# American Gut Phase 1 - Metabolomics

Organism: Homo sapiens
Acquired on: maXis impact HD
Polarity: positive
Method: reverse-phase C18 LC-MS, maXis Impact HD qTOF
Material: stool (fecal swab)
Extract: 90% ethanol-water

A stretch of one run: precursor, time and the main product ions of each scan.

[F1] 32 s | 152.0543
MAJOR [over 30%]	89.0600
MODERATE [5 to 30%]	107.0727,133.0844,135.0331,136.0302

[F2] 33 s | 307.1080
MAJOR [over 30%]	207.0526,289.0900,307.1085
MODERATE [5 to 30%]	119.0036,120.0664,157.0821,163.0270,165.0526,213.1209,225.0605,227.1098,227.2029,262.1313,305.1099

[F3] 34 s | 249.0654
MAJOR [over 30%]	131.0011,149.0134,175.0271,231.0520,249.0654
MODERATE [5 to 30%]	83.0100,144.0991,153.1383,157.0165,167.0233,186.0789,191.0484,193.0416,229.0613

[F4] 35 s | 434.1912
MAJOR [over 30%]	434.1900
MODERATE [5 to 30%]	137.0495,162.0699,169.1001,186.1657,201.0655,225.0254,235.0545,262.1104,266.0007,283.0754,299.2102,330.1119,416.1797

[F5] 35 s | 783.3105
MAJOR [over 30%]	97.0282,143.0695,203.0925,221.1016,383.1553
MODERATE [5 to 30%]	85.0276,113.0540,127.0378,144.0755,185.0845,221.0286,222.1041,325.1172,470.0366

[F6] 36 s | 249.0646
MAJOR [over 30%]	131.0030,175.0274,231.0520,249.0616
MODERATE [5 to 30%]	104.9997,144.1047,145.1057,149.0158,150.0163,157.0189,185.0299,193.0362,230.0582,247.1305

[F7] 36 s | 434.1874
MAJOR [over 30%]	434.1878
MODERATE [5 to 30%]	127.0908,169.0952,183.0591,201.0731,374.1663,375.1546,392.1810
MINOR [up to 5%]	240.1730,303.9910,329.0957,332.0586,343.0871,389.0023

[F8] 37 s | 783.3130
MAJOR [over 30%]	143.0713,203.0911,221.1018,383.1527
MODERATE [5 to 30%]	85.0302,97.0327,113.0583,144.0733,145.0481,325.1144,384.1602,442.2103,545.2001,643.2360

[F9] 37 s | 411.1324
MAJOR [over 30%]	411.1342
MODERATE [5 to 30%]	85.0302,163.0619,231.0720,243.0602,260.0714,273.0436,291.0731,319.0753,321.1444,338.0850,373.0856,391.1764,409.1721

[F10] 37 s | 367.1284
MAJOR [over 30%]	249.0664
MODERATE [5 to 30%]	131.0017,149.0119,157.0161,167.0230,175.0277,193.0368,231.0556,250.0685,267.0724,275.0797
MINOR [up to 5%]	128.1098,222.0210,293.0995

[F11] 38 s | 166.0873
MAJOR [over 30%]	120.0803,166.0876
MODERATE [5 to 30%]	84.9593,120.0168
MINOR [up to 5%]	85.0665,108.0292,119.0462,121.0779,126.9755,142.9795,146.9751,147.1114

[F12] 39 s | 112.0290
MAJOR [over 30%]	84.0157,93.0211,99.0206,112.0284
MODERATE [5 to 30%]	75.0406,81.0108,82.9799,107.0102

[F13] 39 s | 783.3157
MAJOR [over 30%]	143.0685,203.0909,221.1031,383.1547
MODERATE [5 to 30%]	85.0262,97.0294,145.0499,163.0644,173.0817,185.0837,222.1040,301.0870,477.9786,622.0374

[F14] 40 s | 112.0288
MAJOR [over 30%]	93.0209,112.0284
MODERATE [5 to 30%]	75.0137,82.9801,84.0163,88.9520,90.0172,92.8620,95.0477,99.0216,102.0211,106.0247
MINOR [up to 5%]	93.0413

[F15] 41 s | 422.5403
MAJOR [over 30%]	131.0051,167.0244,176.0344,199.9732,202.0352,227.9212,235.1494,243.9430,289.9392,291.0916,346.2651,349.0334,386.0288,406.3402

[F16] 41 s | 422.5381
MAJOR [over 30%]	131.0044,149.0125,166.0902,191.9650,329.0383,331.0212,367.0371,377.0211
MODERATE [5 to 30%]	121.0908,167.0232,247.9985,372.9710,376.4340,382.7056

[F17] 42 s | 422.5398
MAJOR [over 30%]	149.0147,167.0224,188.0677,275.1505,289.9473,344.1403,349.0193,367.0385,377.0211
MODERATE [5 to 30%]	131.0006,231.0720,280.2589,330.0909,386.0190

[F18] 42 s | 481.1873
MAJOR [over 30%]	481.1893
MODERATE [5 to 30%]	105.0427,109.9298,140.0663,166.0822,188.0120,205.0881,220.0607,226.9630,249.0694,265.0775,279.1445,319.0475,341.1148

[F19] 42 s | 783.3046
MAJOR [over 30%]	143.0713,203.0932,221.1015,383.1544,622.0298
MODERATE [5 to 30%]	97.0267,117.0562,127.0396,145.0554,203.0132,233.0579,384.1512,497.7752,625.1077

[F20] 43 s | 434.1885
MAJOR [over 30%]	434.1907
MODERATE [5 to 30%]	169.0953,201.0676,392.1743,416.1818
MINOR [up to 5%]	129.1373,150.0063,235.0558,257.1949,266.0988,272.1477,274.1610,289.1669,323.1583

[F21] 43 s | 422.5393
MAJOR [over 30%]	86.9762,149.0120,311.0176,329.0617,331.9582,349.0262,377.0176,393.8626
MODERATE [5 to 30%]	182.9741,209.0235,243.9403,330.1095,363.2032,378.0559

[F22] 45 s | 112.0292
MAJOR [over 30%]	93.0211,99.0220,112.0285
MODERATE [5 to 30%]	82.9835,84.0167,90.0174,93.0942,94.0256,97.9868,98.9754,102.0260,103.0246,106.0008

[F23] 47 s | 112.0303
MAJOR [over 30%]	93.0216,112.0292
MODERATE [5 to 30%]	75.0465,82.9820,84.0153,88.0081,89.9942,90.0165,99.0217,100.9893,103.0243,106.0234

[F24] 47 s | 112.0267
MAJOR [over 30%]	93.0209,99.0204,112.0282
MODERATE [5 to 30%]	75.0127,84.0155,90.0155,94.0222,103.0264,106.0264
MINOR [up to 5%]	75.0427,82.9810,88.9529,97.0254

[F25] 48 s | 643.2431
MAJOR [over 30%]	643.2401
MODERATE [5 to 30%]	185.0199,240.0778,330.1096,377.1231,418.1330,423.1379,438.1206,484.4555,583.2167,587.5482
MINOR [up to 5%]	285.9731,463.1830,542.8719

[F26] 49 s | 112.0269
MAJOR [over 30%]	93.0213,99.0204,112.0294
MODERATE [5 to 30%]	75.0109,82.9793,84.0165,90.0154,97.0235,102.0276
MINOR [up to 5%]	80.0133,106.0143

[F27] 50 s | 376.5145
MAJOR [over 30%]	330.1097
MODERATE [5 to 30%]	93.0555,148.0377,173.0381,181.0383,216.0677,220.0342,220.0636,232.1118,259.0496,274.1280,301.0696,303.0396,321.1107

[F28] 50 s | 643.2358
MAJOR [over 30%]	330.1074,643.2439
MODERATE [5 to 30%]	249.0816,260.9935,283.0655,331.1138,383.4103,399.0275,411.1402,412.1342,421.7328,423.1456,463.1885,640.2326

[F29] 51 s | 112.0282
MAJOR [over 30%]	93.0211,99.0196,112.0290
MODERATE [5 to 30%]	82.9806,84.0140,86.9756,90.0156,98.9751,102.0235,106.0320,108.9626

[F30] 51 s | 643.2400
MAJOR [over 30%]	643.2416
MODERATE [5 to 30%]	124.0268,321.0912,330.1089,463.1843,523.1951,625.2370
MINOR [up to 5%]	170.9518,181.0187,240.0779,423.1486,550.7474,571.6487,597.5998

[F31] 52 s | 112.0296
MAJOR [over 30%]	93.0215,112.0283
MODERATE [5 to 30%]	84.0148,90.0258,94.0199,99.0207
MINOR [up to 5%]	90.9711

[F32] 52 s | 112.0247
MAJOR [over 30%]	75.0099,84.0153,93.0210,99.0194
MODERATE [5 to 30%]	90.0148,98.0044,100.9900,106.0140,108.9616

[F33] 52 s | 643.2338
MAJOR [over 30%]	330.1101,643.2431
MODERATE [5 to 30%]	204.0975,297.0562,306.9810,321.1049,425.1417,495.0654,511.0596,529.0015,584.2150,640.7385
MINOR [up to 5%]	227.0695,365.0821

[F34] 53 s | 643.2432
MAJOR [over 30%]	330.1079,643.2424
MODERATE [5 to 30%]	168.9333,217.0347,248.0169,321.1037,332.1142,424.1399,486.1650
MINOR [up to 5%]	220.0552,241.2954,245.9319,265.0701,540.1683

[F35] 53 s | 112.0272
MAJOR [over 30%]	93.0188,99.0231,112.0283
MODERATE [5 to 30%]	75.0093,81.0112,84.0145,90.0173,100.9936,103.0253,106.0285
MINOR [up to 5%]	95.0500

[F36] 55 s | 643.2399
MAJOR [over 30%]	330.1092,643.2429
MODERATE [5 to 30%]	211.0500,240.0767,363.1234,481.1918,640.2413,640.7418,641.7255
MINOR [up to 5%]	180.0390,257.0007,337.0887,494.4911,622.0413

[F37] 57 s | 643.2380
MAJOR [over 30%]	643.2408
MODERATE [5 to 30%]	330.1088,640.2321
MINOR [up to 5%]	210.0686,217.0934,261.0989,402.0551,423.1411,490.7457,501.9520,523.2015,622.9672,632.6335,640.7372

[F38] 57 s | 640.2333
MAJOR [over 30%]	143.0711,330.1054,640.2295
MODERATE [5 to 30%]	139.0350,173.0837,185.0830,203.0909,221.1042,259.0492,265.0160,321.0995,423.1499,521.6082,537.8796

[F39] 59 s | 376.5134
MAJOR [over 30%]	330.1062
MODERATE [5 to 30%]	148.0368,148.9911,199.0558,218.9860,226.0775,247.0043,294.2036,300.0916,300.9511,317.9820,321.1137,330.0207,332.1012

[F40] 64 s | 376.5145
MAJOR [over 30%]	330.1042
MODERATE [5 to 30%]	140.9642,148.0480,161.0128,173.0447,177.0070,182.0497,228.9884,239.1819,249.0875,285.0442,328.9463,331.1166,349.1937

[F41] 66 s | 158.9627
MAJOR [over 30%]	112.0281,121.0339
MODERATE [5 to 30%]	90.0131,99.0217,106.0305,112.1050,114.0915,116.9757,117.9355,123.0328,125.0011,149.0149,153.9524,156.0940

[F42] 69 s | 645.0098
MAJOR [over 30%]	643.2385
MODERATE [5 to 30%]	202.0524,236.0709,298.8536,303.3731,330.1046,389.1448,414.4507,460.9368,475.0922,477.4422,537.1144,551.0012,554.9542

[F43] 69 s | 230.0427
MAJOR [over 30%]	77.0095,147.9209,148.9550,154.9808,156.9595,157.0000,168.9972,184.9452,199.1467,206.9893,209.0618,211.1511
MODERATE [5 to 30%]	136.9285,212.9978

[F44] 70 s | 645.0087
MAJOR [over 30%]	643.2458
MODERATE [5 to 30%]	298.9603,326.9574,375.9781,386.9615,387.1037,410.8910,413.8987,416.1511,423.6628,480.9338,577.9871,579.1598,589.8453

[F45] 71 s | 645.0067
MAJOR [over 30%]	643.2296,645.0138
MODERATE [5 to 30%]	238.0387,282.2364,289.7325,320.9825,322.9958,392.8607,405.0050,453.0814,540.6052,569.5185,583.2366,622.0305

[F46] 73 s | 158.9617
MAJOR [over 30%]	112.0287,121.0332
MODERATE [5 to 30%]	93.0213,97.0099,99.0194,103.0268,113.0300,135.9444,148.0245,149.0123
MINOR [up to 5%]	75.0107,102.0092,111.9687,116.9467

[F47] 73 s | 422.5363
MAJOR [over 30%]	143.0676,149.0138,165.9447,223.0485,246.9206,247.9390,273.9735,274.9243,292.9238,330.0849,374.2596,376.7362,377.0287,386.0150

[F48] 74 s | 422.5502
MAJOR [over 30%]	131.0019,149.0125,167.0211,245.9407,332.0431
MODERATE [5 to 30%]	112.9918,289.9470,291.9423,330.0909,352.8725,376.4609,377.0120,382.2013,386.0256

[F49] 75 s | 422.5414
MAJOR [over 30%]	131.0016,167.0226,377.0216
MODERATE [5 to 30%]	82.9780,112.9916,149.0108,245.0924,287.9391,331.1986,334.1184,373.9722,376.6538,386.0263,416.9654

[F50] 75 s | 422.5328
MAJOR [over 30%]	130.9997,149.0110,167.0220,377.0170
MODERATE [5 to 30%]	112.9934,248.9169,257.2173,332.9384,333.0534,355.9241,376.4115,376.7541,386.0311,397.0285

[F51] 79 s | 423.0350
MAJOR [over 30%]	112.9926,149.0109,377.0189
MODERATE [5 to 30%]	131.0033,155.0621,167.0234,229.9593,243.9457,247.9277,265.9404,280.0193,324.2746,376.7697,421.3934

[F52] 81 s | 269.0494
MAJOR [over 30%]	177.0064,195.0173
MODERATE [5 to 30%]	118.9995,149.0124,166.1097,177.9965,178.9707,194.9896,196.0211,206.8733,223.0468,234.9350,238.0983,238.9298

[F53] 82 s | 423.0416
MAJOR [over 30%]	131.0017,149.0160,167.0224,243.9397,247.9313,377.0204
MODERATE [5 to 30%]	125.9948,183.0858,248.9144,267.9399,348.2589,376.9617,397.0226,397.9682

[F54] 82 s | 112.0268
MAJOR [over 30%]	84.0138,93.0200,112.0279
MODERATE [5 to 30%]	75.0099,90.0146,99.0202,102.0247,106.0273
MINOR [up to 5%]	75.0457,82.9812,98.9903,103.0214,103.1426

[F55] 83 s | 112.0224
MAJOR [over 30%]	93.0209,99.0209
MODERATE [5 to 30%]	75.0115,84.0159,90.0155,108.0269
MINOR [up to 5%]	90.1128,94.0259,103.0210

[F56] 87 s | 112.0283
MAJOR [over 30%]	93.0207,99.0211,112.0288
MODERATE [5 to 30%]	84.0161,90.0163,97.0246,108.0269
MINOR [up to 5%]	81.0063,92.9389,98.9745,102.0244

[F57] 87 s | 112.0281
MAJOR [over 30%]	93.0205,99.0216,112.0290
MODERATE [5 to 30%]	75.0103,84.0157,102.0249,106.0293
MINOR [up to 5%]	86.8815,88.0060,88.9539,90.0161

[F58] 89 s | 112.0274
MAJOR [over 30%]	93.0215,99.0210,112.0275
MODERATE [5 to 30%]	75.0100,84.0176,85.0126
MINOR [up to 5%]	89.9490,90.0139,98.9483,104.9865,108.0032

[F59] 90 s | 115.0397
MAJOR [over 30%]	79.0554,90.9482,100.9413,108.9540

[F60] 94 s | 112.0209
MAJOR [over 30%]	93.0209,99.0228
MODERATE [5 to 30%]	75.0083,84.0151,88.9515,89.0053,90.0160,100.9430,100.9949,102.0263
